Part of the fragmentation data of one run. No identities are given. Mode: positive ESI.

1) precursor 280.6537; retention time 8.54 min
+++, above 33% of base peak	118.920 125.004 136.931 154.944 158.042 171.137 174.901 183.987 192.961 228.965 234.926 240.097 249.138 254.903
++, 8-33%	149.022 174.941 181.025 197.915 200.030 209.085 241.106 247.993

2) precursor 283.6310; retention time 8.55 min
+++, above 33% of base peak	118.919 136.929 192.955 228.977 242.284 259.902
++, 8-33%	83.062 88.042 124.830 161.952 172.948 176.120 181.053 194.990 208.994 210.880 210.962 246.983 251.151 259.836 261.135 268.297

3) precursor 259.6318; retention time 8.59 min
+++, above 33% of base peak	136.931 154.938
++, 8-33%	110.977 118.909 120.911 138.926 145.083 161.958 169.052 176.958 190.966 192.958 205.078 210.970 216.978 220.003 227.979 228.979 240.139 240.293 257.144 258.094

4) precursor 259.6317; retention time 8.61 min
+++, above 33% of base peak	136.929 154.941
++, 8-33%	118.920 131.084 139.030 160.081 172.951 175.965 176.020 188.925 192.954 210.967 212.989 228.980 239.296 248.134 251.008 251.125
+, below 8%	138.930 234.884 238.108 241.028

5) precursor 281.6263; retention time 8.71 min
+++, above 33% of base peak	88.036 106.050 118.918 136.930 154.939 172.952 174.897 192.909 192.957 224.054 228.978
++, 8-33%	120.010 167.040 174.943 184.072 240.275 240.967 258.073 259.147 260.147

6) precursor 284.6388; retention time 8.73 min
+++, above 33% of base peak	118.918 136.931 154.942 192.955
++, 8-33%	91.054 110.974 162.955 167.086 171.064 172.951 176.964 177.111 179.036 210.881 210.964 211.979 228.983 241.100 241.876 244.884 255.972 263.101

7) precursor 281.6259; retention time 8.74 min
+++, above 33% of base peak	88.037 118.921 136.931 154.941 156.892 172.953 180.959 192.956 198.968 210.972 215.929 241.818 260.153
++, 8-33%	89.044 144.140 161.096 169.083 198.876 211.184 260.907 266.149 269.147

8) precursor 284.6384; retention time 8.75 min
+++, above 33% of base peak	118.917 136.930 154.939 192.951 243.880 266.118 283.119
++, 8-33%	106.050 119.021 155.969 172.958 182.921 193.962 196.851 200.864 207.961 224.124 228.020 228.975 268.917 269.212 282.897

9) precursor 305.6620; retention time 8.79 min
+++, above 33% of base peak	104.107 124.999 136.930 161.095 184.068 192.958 224.106 240.098 267.121 295.192 304.071
++, 8-33%	93.068 112.987 118.922 137.003 167.041 182.951 202.893 238.984 241.104 262.156 270.921

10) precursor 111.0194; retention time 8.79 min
+++, above 33% of base peak	87.004 88.003 97.009 99.012 100.013
++, 8-33%	77.998 78.014 78.995 83.983 84.994 86.922 91.007 92.005 93.001 96.009 100.941 101.011 101.946 106.012 109.019 111.022

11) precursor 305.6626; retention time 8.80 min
+++, above 33% of base peak	83.084 88.039 96.009 104.102 118.921 136.929 145.096 165.029 166.059 180.953 184.071 202.136 210.963 217.984 228.977 240.097 241.102 254.113 263.986 274.164 281.141 302.223

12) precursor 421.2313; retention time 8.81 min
+++, above 33% of base peak	421.231
++, 8-33%	146.981 184.070 321.143 419.181
+, below 8%	85.027 95.084 104.998 123.115 143.009 171.127 179.140 241.998 254.863 310.073 347.157 354.922 363.081 371.251 389.260 390.259 419.082

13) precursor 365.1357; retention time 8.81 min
+++, above 33% of base peak	365.136
++, 8-33%	184.072
+, below 8%	79.052 98.107 133.825 161.135 181.053 210.896 223.134 227.948 228.981 231.210 233.930 244.872 246.993 248.167 258.025 268.132 299.927 316.221 337.195 363.171

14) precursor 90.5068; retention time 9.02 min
+++, above 33% of base peak	87.002 88.004
++, 8-33%	83.997

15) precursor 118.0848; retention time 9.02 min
+++, above 33% of base peak	118.085
+, below 8%	115.963

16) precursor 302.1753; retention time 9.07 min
+++, above 33% of base peak	184.073 240.098 282.165 291.171
++, 8-33%	112.989 118.921 124.999 143.144 148.928 181.025 198.964 211.148 228.978 254.990 273.160 286.900
+, below 8%	159.973 162.898 190.879 210.968 216.974 283.218

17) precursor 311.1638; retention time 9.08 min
+++, above 33% of base peak	240.099
++, 8-33%	83.090 132.999 149.024 175.000 184.071 237.989 241.101 256.004 267.267 282.168 299.155 309.130
+, below 8%	81.071 113.130 124.966 140.895 157.004 217.007 289.149 290.145 298.143

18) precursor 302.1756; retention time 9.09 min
+++, above 33% of base peak	125.000 181.027 184.072 240.102 282.173 291.167
++, 8-33%	118.917 121.020 136.930 151.915 155.902 162.944 186.073 192.953 204.085 221.125 239.870 261.125 277.874 277.952 281.817 293.983

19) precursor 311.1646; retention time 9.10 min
+++, above 33% of base peak	240.098 256.001 309.127
++, 8-33%	105.885 111.114 113.967 133.995 173.001 176.040 178.033 181.025 184.072 187.002 212.937 214.937 237.993 241.102 256.031 258.006 276.014 281.133 292.148

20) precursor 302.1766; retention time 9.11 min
+++, above 33% of base peak	136.930 210.966 240.102 291.164
++, 8-33%	83.023 86.093 116.942 125.097 139.031 159.005 184.889 196.978 212.979 213.035 240.030 247.988 261.893 263.050 279.139 283.268 294.933 300.161

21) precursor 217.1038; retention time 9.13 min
+++, above 33% of base peak	217.105
++, 8-33%	84.961 135.923 153.936 169.986
+, below 8%	90.978 98.973 133.929 151.935 151.973 163.885 181.055 192.971 197.917 200.064

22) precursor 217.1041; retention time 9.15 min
+++, above 33% of base peak	217.103
++, 8-33%	112.948 151.940 153.940 205.006 209.903
+, below 8%	126.968 133.931 134.930 141.984 190.062 203.103 211.016

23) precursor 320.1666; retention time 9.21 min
+++, above 33% of base peak	88.038 95.083 104.109 112.991 126.006 184.069 219.134 227.000 240.100 254.955 281.891 282.166 283.070 284.840 291.164 300.171
++, 8-33%	166.818 291.143 292.688 305.124 309.163 309.662

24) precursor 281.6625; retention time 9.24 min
+++, above 33% of base peak	104.105 158.038 162.950 184.074
++, 8-33%	112.989 118.915 124.999 131.002 137.927 154.944 167.025 167.043 180.958 184.027 185.077 192.960 198.966 228.975 241.887 272.896 273.150 275.152

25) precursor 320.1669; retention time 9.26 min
+++, above 33% of base peak	85.100 104.106 124.997 139.035 158.038 161.079 172.954 177.056 184.070 219.062 236.960 237.119 240.024 246.985 258.022 274.036 282.165 291.175 301.081 310.157 310.670 312.988

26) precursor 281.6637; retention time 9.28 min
+++, above 33% of base peak	88.044 97.098 104.106 118.919 184.072 210.976
++, 8-33%	106.070 124.996 130.995 154.941 164.018 171.942 174.894 177.159 180.955 181.966 198.962 213.011 224.104 228.980 239.950 273.995

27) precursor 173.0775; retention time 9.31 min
+++, above 33% of base peak	173.079
++, 8-33%	90.906 114.948 128.984 131.925 132.954 140.033 143.086 149.940 151.934 154.089 157.117 165.969
+, below 8%	156.082

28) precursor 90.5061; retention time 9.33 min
+++, above 33% of base peak	87.003
++, 8-33%	79.017 82.996 88.003 89.002

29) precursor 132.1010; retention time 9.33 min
+++, above 33% of base peak	86.094 132.099
++, 8-33%	88.007 100.014 111.018 112.079 113.965 115.965 120.037
+, below 8%	91.020 101.007 110.911 126.967

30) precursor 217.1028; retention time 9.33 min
+++, above 33% of base peak	217.103
++, 8-33%	107.086 133.927 135.927 149.056 159.005 168.002 174.979 192.990 212.995
+, below 8%	114.051 115.965 116.973 122.111 146.973 151.941 151.965 156.891 167.019 172.097 190.004 191.967

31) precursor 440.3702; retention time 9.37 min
+++, above 33% of base peak	440.374
++, 8-33%	86.029 87.040 136.064 137.063 181.022 184.072 195.171 312.886 314.195 315.179 337.209 372.084 393.116 396.937 399.162 404.073 409.177 421.237 422.230 438.190 438.296

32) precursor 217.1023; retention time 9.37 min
+++, above 33% of base peak	217.103
++, 8-33%	133.928 151.935
+, below 8%	130.998 134.884 135.917 135.930 145.103 155.988 164.984 167.022 171.100 175.904 175.949 176.906 176.953 182.122 192.015 192.910 196.110 210.986

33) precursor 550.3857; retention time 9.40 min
+++, above 33% of base peak	184.071 550.389
++, 8-33%	104.107 548.297
+, below 8%	124.999 136.056 146.982 153.088 185.071 195.007 294.018 314.995 341.302 362.260 367.322 443.214 461.257 464.999 485.299 527.003 532.379 547.362

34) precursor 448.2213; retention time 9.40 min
+++, above 33% of base peak	404.162 448.221
++, 8-33%	154.128 168.039 171.160 184.068 215.010 300.845 314.248 330.115 344.139 345.152 358.417 360.171 388.139 388.202 404.110 404.904 405.165 406.181 419.182 420.191

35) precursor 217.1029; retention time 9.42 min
+++, above 33% of base peak	217.102
++, 8-33%	93.069 98.973 128.972 133.099 133.927 151.965 175.028 175.080 177.016 186.124 194.986 205.117 211.984
+, below 8%	84.957 112.987 150.964 151.019 163.147 196.111 198.912 212.953

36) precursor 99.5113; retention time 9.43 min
+++, above 33% of base peak	77.996 97.006
++, 8-33%	78.996

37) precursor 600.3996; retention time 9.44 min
+++, above 33% of base peak	341.304
++, 8-33%	184.072 342.307 583.322 600.402
+, below 8%	104.104 124.997 155.007 185.076 258.107 261.037 267.269 317.060 335.077 421.263 465.265 507.213 565.302 584.332

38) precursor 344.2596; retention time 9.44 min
+++, above 33% of base peak	344.260
++, 8-33%	83.083 240.268 241.273
+, below 8%	86.101 87.025 104.997 110.095 113.052 125.004 155.083 184.078 184.888 203.869 207.874 219.971 240.231 260.832 262.832 298.253 322.664 342.261

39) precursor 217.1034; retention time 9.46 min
+++, above 33% of base peak	217.103
++, 8-33%	97.061 152.974 172.072 214.094
+, below 8%	133.973 135.918 136.929 140.994 150.969 151.939 174.970 175.901 176.105 176.950 176.983 182.935 184.921 193.976 200.070

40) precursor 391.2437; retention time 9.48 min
+++, above 33% of base peak	184.073 391.244
++, 8-33%	180.133 198.146 371.264 371.768
+, below 8%	85.099 151.049 152.138 181.989 185.076 228.100 236.166 267.278 370.276 371.444 372.775 380.784 382.723 389.192 389.273 389.327

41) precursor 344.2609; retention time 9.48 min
+++, above 33% of base peak	344.262
++, 8-33%	197.023 240.270 327.239
+, below 8%	88.037 99.024 103.018 121.097 145.029 160.038 209.004 228.893 249.257 275.303 283.225 285.813 298.255 299.256 318.912 322.145 324.090 324.141

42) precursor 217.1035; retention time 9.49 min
+++, above 33% of base peak	217.101
++, 8-33%	121.099 133.929 174.964 187.092
+, below 8%	74.929 98.973 98.984 117.958 159.004 174.947 174.988 194.959 195.068 213.073

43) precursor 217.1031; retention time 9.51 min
+++, above 33% of base peak	217.104
++, 8-33%	133.927 134.881 175.097
+, below 8%	95.086 134.056 134.929 140.891 151.941 153.940 156.932 174.955 176.934 195.136 198.978 200.908 209.004 209.982 212.995

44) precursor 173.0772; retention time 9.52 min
+++, above 33% of base peak	173.076
++, 8-33%	131.932 149.944
+, below 8%	120.904 125.954 127.963 132.957 148.938

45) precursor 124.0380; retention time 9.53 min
+++, above 33% of base peak	124.038
+, below 8%	99.948 113.965 115.963 116.970

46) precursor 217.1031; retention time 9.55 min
+++, above 33% of base peak	217.102
++, 8-33%	133.927 153.937 173.107 177.023 187.002 190.992 192.906
+, below 8%	98.977 135.925 149.962 151.939 172.791 172.991

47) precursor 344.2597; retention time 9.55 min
+++, above 33% of base peak	344.261
++, 8-33%	81.071 86.991 96.882 157.091 173.135 184.067 298.260 342.254 342.273
+, below 8%	87.025 97.098 205.034 209.929 222.219 254.794 257.821 264.258 285.098 294.183 327.203 342.208

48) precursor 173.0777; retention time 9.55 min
+++, above 33% of base peak	173.077
++, 8-33%	150.988 154.958
+, below 8%	100.943 130.936 131.927 149.941 150.009 155.977 156.927

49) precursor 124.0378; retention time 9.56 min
+++, above 33% of base peak	124.038
+, below 8%	80.046 99.947 113.951 115.962

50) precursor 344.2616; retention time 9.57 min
+++, above 33% of base peak	240.267 344.259
++, 8-33%	109.098 298.251
+, below 8%	81.071 83.083 88.019 95.080 96.080 161.133 184.074 214.862 219.010 231.049 263.060 265.268 298.178 301.213 304.985 323.793 327.229 328.246

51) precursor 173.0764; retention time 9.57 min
+++, above 33% of base peak	173.079
++, 8-33%	128.104 131.929 149.909 151.939
+, below 8%	86.090 90.947 132.959 149.008 149.957 156.986 167.934

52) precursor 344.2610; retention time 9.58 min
+++, above 33% of base peak	344.261
++, 8-33%	184.069 240.269 298.257 299.256 327.242 329.238
+, below 8%	101.040 123.111 129.013 140.988 143.084 147.102 170.108 211.009 211.147 240.239 255.210 273.251 287.083 328.238 342.253

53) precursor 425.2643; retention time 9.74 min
+++, above 33% of base peak	425.265
+, below 8%	85.026 132.007 156.142 184.072 197.795 209.089 218.098 264.270 291.230 336.932 343.194 356.219 369.305 372.750 398.232 402.148 407.058 422.765 423.254 423.709 423.761

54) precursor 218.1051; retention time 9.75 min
+++, above 33% of base peak	75.894 79.051 95.085 116.968 119.086 121.098 131.001 133.098 144.991 164.997 175.112 176.794 177.166 189.136 191.991 194.991 196.987 197.115 199.151 206.118 208.167 218.106

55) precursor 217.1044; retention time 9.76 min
+++, above 33% of base peak	217.108
++, 8-33%	109.098 118.000 118.960 119.084 130.999 132.934 132.960 133.927 149.009 171.084 174.954 182.993 186.019 194.051 197.114 199.146 213.022
+, below 8%	133.974 135.079 161.129 176.973

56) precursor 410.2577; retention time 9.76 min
+++, above 33% of base peak	410.261
++, 8-33%	95.087 97.063 121.101 128.062 139.010 159.118 169.072 172.121 175.099 184.073 184.985 195.096 219.106 221.120 295.888 324.689 343.197 349.178 362.264 367.196 408.242

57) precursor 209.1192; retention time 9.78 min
+++, above 33% of base peak	209.121
++, 8-33%	91.050 125.036 130.999 133.988 149.011 150.063 151.091 172.029 172.102
+, below 8%	95.085 123.081 125.983 134.102 136.949 149.057 166.099 167.040 172.973 181.107 196.115 197.041

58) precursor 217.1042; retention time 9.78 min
+++, above 33% of base peak	217.103
++, 8-33%	80.951 116.986 133.930 133.962 135.930 158.014 161.043 167.985 174.971 176.955 195.019 206.122
+, below 8%	90.947 105.071 115.960 116.107 117.926 156.998 174.952 195.999 213.022

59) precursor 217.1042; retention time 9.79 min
+++, above 33% of base peak	217.103
++, 8-33%	133.924 177.060 186.025 192.078 194.791 203.183
+, below 8%	118.959 126.989 135.024 135.925 146.991 147.966 148.118 152.890 155.015 164.047 164.969 165.088 165.102 174.105 213.035

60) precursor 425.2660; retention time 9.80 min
+++, above 33% of base peak	85.026 184.070 369.299 425.267
++, 8-33%	131.085 162.988 183.036 209.046 212.110 225.043 233.078 239.129 243.916 246.061 260.145 275.260 372.171 391.756 398.275 398.758 399.245 422.765

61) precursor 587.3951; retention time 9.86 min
+++, above 33% of base peak	398.258 398.760
++, 8-33%	209.118 395.243 396.249 407.244
+, below 8%	147.115 174.992 210.122 257.028 283.054 343.196 344.201 379.289 396.749 399.261 407.745 408.240 408.754 435.202 436.208 587.398

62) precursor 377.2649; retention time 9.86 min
+++, above 33% of base peak	377.264
+, below 8%	85.052 89.058 105.071 121.100 135.115 138.138 149.097 175.145 177.155 195.122 259.236 263.965 269.227 287.234 288.235 310.193 338.210 374.758 375.184 375.259 375.755

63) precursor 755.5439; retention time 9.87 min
+++, above 33% of base peak	401.265
++, 8-33%	184.072 377.265 402.270
+, below 8%	130.997 341.180 344.195 378.272 379.268 386.251 386.763 398.265 400.250 563.898 569.386 575.879 752.479

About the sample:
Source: Mus musculus
Acquired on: Bruker impact HD (Q-TOF)
This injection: time: embryonic day 15.5
Title: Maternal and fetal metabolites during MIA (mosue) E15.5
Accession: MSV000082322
